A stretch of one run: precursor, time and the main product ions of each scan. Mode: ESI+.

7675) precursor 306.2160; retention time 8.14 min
+++ [> 40 %]: 70.066; 84.083; 128.110; 268.133

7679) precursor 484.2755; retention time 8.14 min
+++ [> 40 %]: 484.276 | + [≤ 10 %]: 84.079; 351.234; 369.254

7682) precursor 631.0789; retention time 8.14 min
+++ [> 40 %]: 147.112 | ++ [10–40 %]: 130.086 | + [≤ 10 %]: 70.068; 84.078; 86.095; 112.047

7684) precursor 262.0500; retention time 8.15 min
+++ [> 40 %]: 86.095; 184.966 | ++ [10–40 %]: 158.958 | + [≤ 10 %]: 60.083; 71.074; 166.958; 202.976; 244.044

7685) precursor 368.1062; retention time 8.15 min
+++ [> 40 %]: 184.075; 185.073 | ++ [10–40 %]: 86.095; 104.105; 105.111 | + [≤ 10 %]: 60.082; 70.064; 87.098; 125.002; 130.050; 156.073; 198.091

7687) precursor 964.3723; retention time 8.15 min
+++ [> 40 %]: 964.364 | + [≤ 10 %]: 86.089; 138.048; 183.142; 184.073; 204.077; 204.091; 367.135; 401.188; 437.169; 437.218; 461.143; 520.244; 528.172; 528.188; 802.293; 802.321; 871.857; 915.467; 922.880; 946.339; 958.691; 959.483; 961.295; 961.312

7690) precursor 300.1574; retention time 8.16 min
+++ [> 40 %]: 58.067; 70.067; 84.077; 88.034; 89.056; 124.997; 128.108; 133.081; 136.063; 138.091; 177.030; 222.150; 240.163; 264.910; 264.921

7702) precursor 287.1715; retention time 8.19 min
+++ [> 40 %]: 104.106

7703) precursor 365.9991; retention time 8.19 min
+++ [> 40 %]: 137.089; 138.052; 168.062 | ++ [10–40 %]: 96.047; 104.100; 104.110; 126.047; 154.060; 204.073

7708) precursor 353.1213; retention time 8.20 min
+++ [> 40 %]: 184.075 | ++ [10–40 %]: 86.095 | + [≤ 10 %]: 125.000

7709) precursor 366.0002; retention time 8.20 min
+++ [> 40 %]: 138.055 | ++ [10–40 %]: 70.066; 86.092; 96.044; 101.059; 126.047; 126.057; 136.042; 152.065; 154.053; 168.058; 184.069; 184.080; 288.917; 306.954

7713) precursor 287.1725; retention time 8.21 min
+++ [> 40 %]: 104.106 | + [≤ 10 %]: 60.080

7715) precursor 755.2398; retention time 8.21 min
+++ [> 40 %]: 184.077; 185.077; 572.175; 572.202 | ++ [10–40 %]: 367.127; 367.146; 389.129; 572.246 | + [≤ 10 %]: 104.100; 105.106; 112.046; 204.087; 206.051; 287.171; 389.141; 746.381

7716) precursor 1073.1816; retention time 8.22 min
+++ [> 40 %]: 1073.196 | + [≤ 10 %]: 184.063; 184.077; 330.062; 367.146; 464.118; 464.154; 566.184; 566.221; 646.154; 646.193; 664.159; 755.411; 944.154; 944.197; 975.239; 998.187; 1055.212

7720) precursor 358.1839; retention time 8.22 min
+++ [> 40 %]: 184.069 | ++ [10–40 %]: 85.073; 86.095; 175.121 | + [≤ 10 %]: 72.082; 156.153; 203.050

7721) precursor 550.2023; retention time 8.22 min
+++ [> 40 %]: 104.103; 367.135 | ++ [10–40 %]: 184.075

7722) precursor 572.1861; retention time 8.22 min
+++ [> 40 %]: 389.115 | ++ [10–40 %]: 104.107; 184.073; 206.049; 572.192 | + [≤ 10 %]: 287.176

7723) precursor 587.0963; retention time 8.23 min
+++ [> 40 %]: 184.073 | ++ [10–40 %]: 367.135 | + [≤ 10 %]: 104.099; 147.106; 206.035; 367.167; 389.113; 391.130; 489.046; 489.059; 489.093

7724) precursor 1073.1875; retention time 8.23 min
+++ [> 40 %]: 184.075; 566.187; 646.125; 646.150; 664.166; 944.105; 1055.207 | ++ [10–40 %]: 330.055; 367.121; 367.151; 368.145; 464.090; 566.164; 664.130; 664.191; 944.067; 944.140; 944.166; 975.203; 1055.130; 1069.819

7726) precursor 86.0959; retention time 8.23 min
+++ [> 40 %]: 56.053; 71.073 | ++ [10–40 %]: 42.035; 43.044; 70.066

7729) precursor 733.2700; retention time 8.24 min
+++ [> 40 %]: 367.137; 550.212 | ++ [10–40 %]: 287.166 | + [≤ 10 %]: 104.105; 184.065; 287.190; 470.219; 733.278

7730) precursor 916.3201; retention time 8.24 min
+++ [> 40 %]: 550.208; 733.263 | ++ [10–40 %]: 184.078; 367.145; 550.241; 653.324 | + [≤ 10 %]: 104.106; 287.166; 287.185; 470.228; 470.243; 470.259; 572.178; 653.285; 818.160

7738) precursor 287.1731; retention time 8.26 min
+++ [> 40 %]: 104.105

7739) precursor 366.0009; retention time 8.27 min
+++ [> 40 %]: 138.053; 306.953 | ++ [10–40 %]: 86.092; 104.109; 126.050; 168.067; 184.061; 204.079; 206.057; 262.923; 306.936

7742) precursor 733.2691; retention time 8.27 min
+++ [> 40 %]: 367.137; 550.205 | ++ [10–40 %]: 287.178 | + [≤ 10 %]: 104.106; 184.076; 548.515; 733.271

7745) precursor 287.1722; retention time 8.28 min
+++ [> 40 %]: 104.107

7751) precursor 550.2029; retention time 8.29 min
+++ [> 40 %]: 367.137 | ++ [10–40 %]: 104.107; 184.069

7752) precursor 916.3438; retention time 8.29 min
+++ [> 40 %]: 733.274; 916.342 | ++ [10–40 %]: 367.153; 550.215 | + [≤ 10 %]: 104.103; 184.069; 287.166; 470.237; 470.262; 653.306; 730.967; 733.210

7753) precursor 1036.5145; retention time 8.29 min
+++ [> 40 %]: 1036.511 | + [≤ 10 %]: 184.071; 316.108; 367.129; 755.260; 938.260; 938.324; 938.371; 938.384; 938.858; 1030.814; 1031.180; 1032.272; 1033.243; 1033.279; 1033.324

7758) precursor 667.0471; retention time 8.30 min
+++ [> 40 %]: 184.074 | ++ [10–40 %]: 104.112; 186.072; 367.121; 367.156; 369.254; 484.256; 484.278 | + [≤ 10 %]: 86.094; 186.082; 287.168; 367.134; 368.134; 483.904; 588.156; 650.048

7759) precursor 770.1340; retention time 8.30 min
+++ [> 40 %]: 367.126; 367.158 | ++ [10–40 %]: 86.098; 104.104; 184.069; 550.198; 672.138

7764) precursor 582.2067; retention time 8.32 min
+++ [> 40 %]: 184.071 | ++ [10–40 %]: 250.096; 298.101; 399.147 | + [≤ 10 %]: 86.094; 104.104; 185.075; 264.080; 298.118

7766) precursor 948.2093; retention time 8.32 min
+++ [> 40 %]: 948.215 | + [≤ 10 %]: 133.059; 301.146; 302.142; 316.123; 367.132; 387.147; 387.163; 814.358; 815.348; 914.968; 915.185; 915.219; 915.440; 915.491; 916.206; 943.457; 943.664; 943.712; 943.949; 944.213; 944.420; 944.994; 945.020; 945.228; 945.465; 945.496; 945.517

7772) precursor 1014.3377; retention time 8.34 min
+++ [> 40 %]: 204.093; 325.110; 366.125; 366.155; 367.132; 528.178; 528.229; 690.212; 690.297; 852.259; 852.304; 916.312; 916.338 | ++ [10–40 %]: 85.028; 138.048; 163.062; 168.060; 184.073; 240.893; 241.074; 241.286; 243.254; 325.138; 550.195; 733.255; 733.290; 852.341; 916.406

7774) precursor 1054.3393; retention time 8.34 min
+++ [> 40 %]: 184.071; 367.148; 1051.048 | ++ [10–40 %]: 367.121; 550.218; 1051.112; 1052.543

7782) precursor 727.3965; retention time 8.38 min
+++ [> 40 %]: 727.407 | + [≤ 10 %]: 104.049; 104.100; 184.065; 184.086; 185.069; 367.134; 367.161; 368.145; 550.168; 550.218; 580.144; 580.192; 599.253; 599.308; 648.165; 709.374; 718.384; 725.123; 725.184

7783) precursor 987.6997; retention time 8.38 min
+++ [> 40 %]: 367.142; 984.797; 984.832; 985.026 | ++ [10–40 %]: 184.067; 287.161; 966.909; 967.110; 984.647; 985.048; 985.207

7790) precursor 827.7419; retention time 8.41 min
+++ [> 40 %]: 827.750 | ++ [10–40 %]: 810.588; 825.091 | + [≤ 10 %]: 84.081; 86.094; 106.046; 129.102; 184.069; 367.129; 745.152; 745.375; 748.347; 773.652; 773.874; 773.898; 792.420; 807.583; 810.244; 810.424; 810.740; 824.744; 824.926; 825.067; 825.261; 825.338; 825.499; 826.186

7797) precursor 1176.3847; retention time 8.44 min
+++ [> 40 %]: 1176.393 | + [≤ 10 %]: 104.099; 138.047; 138.060; 163.062; 168.058; 184.057; 184.071; 204.077; 204.091; 204.103; 325.103; 366.134; 367.121; 368.140; 487.137; 487.187; 528.194; 649.211; 690.219; 690.256; 852.264; 852.305; 852.321; 852.366; 1014.292; 1014.332; 1172.709

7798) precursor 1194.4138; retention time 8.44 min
+++ [> 40 %]: 1032.376; 1176.422; 1194.405 | ++ [10–40 %]: 204.085; 222.102; 325.113; 384.150; 487.165; 528.210; 546.208; 690.234; 708.259; 852.292; 870.335; 1014.359 | + [≤ 10 %]: 163.062; 184.069; 184.080; 366.118; 366.136; 366.152; 367.118; 528.184; 649.179; 649.208; 649.240; 811.269; 1014.278

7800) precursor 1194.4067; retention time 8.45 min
+++ [> 40 %]: 1176.422; 1194.410 | ++ [10–40 %]: 204.091; 222.095; 325.113; 384.142; 546.204; 690.241; 708.244; 852.317; 870.301; 1014.368; 1032.367 | + [≤ 10 %]: 163.055; 168.073; 184.073; 366.134; 367.164; 487.174; 487.196; 528.184; 649.200; 649.232; 690.278; 811.285; 852.386; 867.588; 1014.444

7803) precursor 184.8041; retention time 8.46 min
+++ [> 40 %]: 87.099; 98.983; 124.999 | ++ [10–40 %]: 72.076; 126.003 | + [≤ 10 %]: 45.033; 46.037; 60.079; 61.084; 71.072; 80.974; 86.095; 105.111; 167.067

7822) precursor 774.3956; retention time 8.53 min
+++ [> 40 %]: 774.391 | ++ [10–40 %]: 667.004; 667.353 | + [≤ 10 %]: 120.073; 184.076; 328.137; 429.190; 486.232; 665.260; 667.404; 667.680; 667.988; 668.014; 677.325; 732.342; 738.390; 738.608; 738.631; 753.388; 757.683; 757.714; 758.035; 769.632; 769.663; 769.877; 770.142; 771.723; 771.980

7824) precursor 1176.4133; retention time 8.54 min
+++ [> 40 %]: 1176.402 | + [≤ 10 %]: 71.054; 138.055; 163.050; 163.062; 168.067; 184.073; 204.087; 325.090; 325.125; 366.123; 366.147; 367.142; 367.156; 487.152; 487.177; 528.187; 528.210; 649.239; 690.215; 690.237; 852.280; 852.296; 852.374; 1014.314; 1014.354; 1127.830; 1172.723

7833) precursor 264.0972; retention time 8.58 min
+++ [> 40 %]: 86.096; 184.073; 186.965 | ++ [10–40 %]: 124.996; 160.945 | + [≤ 10 %]: 56.046; 60.079; 71.068; 87.098; 88.101; 98.063; 98.980; 104.107; 158.951; 166.058; 168.954; 184.960; 185.963; 185.978; 204.967; 204.985; 246.035; 246.044

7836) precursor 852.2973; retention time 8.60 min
+++ [> 40 %]: 204.089; 852.296 | ++ [10–40 %]: 163.059; 168.073; 366.142; 528.171; 528.200; 690.227 | + [≤ 10 %]: 70.061; 126.058; 138.053; 138.068; 184.069; 186.072; 325.095; 325.115; 330.118; 364.997; 367.137; 368.134; 528.246; 816.260

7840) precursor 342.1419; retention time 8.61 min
+++ [> 40 %]: 85.032; 86.100; 145.048; 184.962; 244.051 | ++ [10–40 %]: 69.038; 73.025; 86.092; 87.040; 97.022; 104.103; 109.025; 110.060; 126.058; 127.040; 127.048; 130.056; 146.984; 162.958; 163.062; 184.067; 185.081; 222.037; 241.286; 244.092; 264.948; 305.991; 323.994

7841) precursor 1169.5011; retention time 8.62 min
+++ [> 40 %]: 1169.506 | + [≤ 10 %]: 1165.770; 1165.818; 1165.947; 1165.981; 1166.010; 1166.077; 1166.125; 1166.288; 1167.498; 1167.666

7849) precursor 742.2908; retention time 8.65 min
+++ [> 40 %]: 70.062; 263.149 | ++ [10–40 %]: 84.081; 86.103; 104.102; 129.103; 184.076; 201.143; 230.122; 263.131; 268.154; 367.132; 456.205; 484.115; 520.244; 561.289; 613.141; 617.963; 618.354; 684.969; 707.388; 725.264; 730.374

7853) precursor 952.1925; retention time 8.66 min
+++ [> 40 %]: 952.197 | ++ [10–40 %]: 949.415; 949.532; 949.666 | + [≤ 10 %]: 949.203; 949.329; 949.381; 949.775; 950.528

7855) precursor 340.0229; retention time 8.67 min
+++ [> 40 %]: 86.102; 127.046; 184.077; 218.924; 262.933; 262.949

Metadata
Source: Homo sapiens
Acquired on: ABI Sciex 6600 TripleTOF
Strain: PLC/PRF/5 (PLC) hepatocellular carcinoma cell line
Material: Cultured cells
Genotype: circLARP2 knockout
Run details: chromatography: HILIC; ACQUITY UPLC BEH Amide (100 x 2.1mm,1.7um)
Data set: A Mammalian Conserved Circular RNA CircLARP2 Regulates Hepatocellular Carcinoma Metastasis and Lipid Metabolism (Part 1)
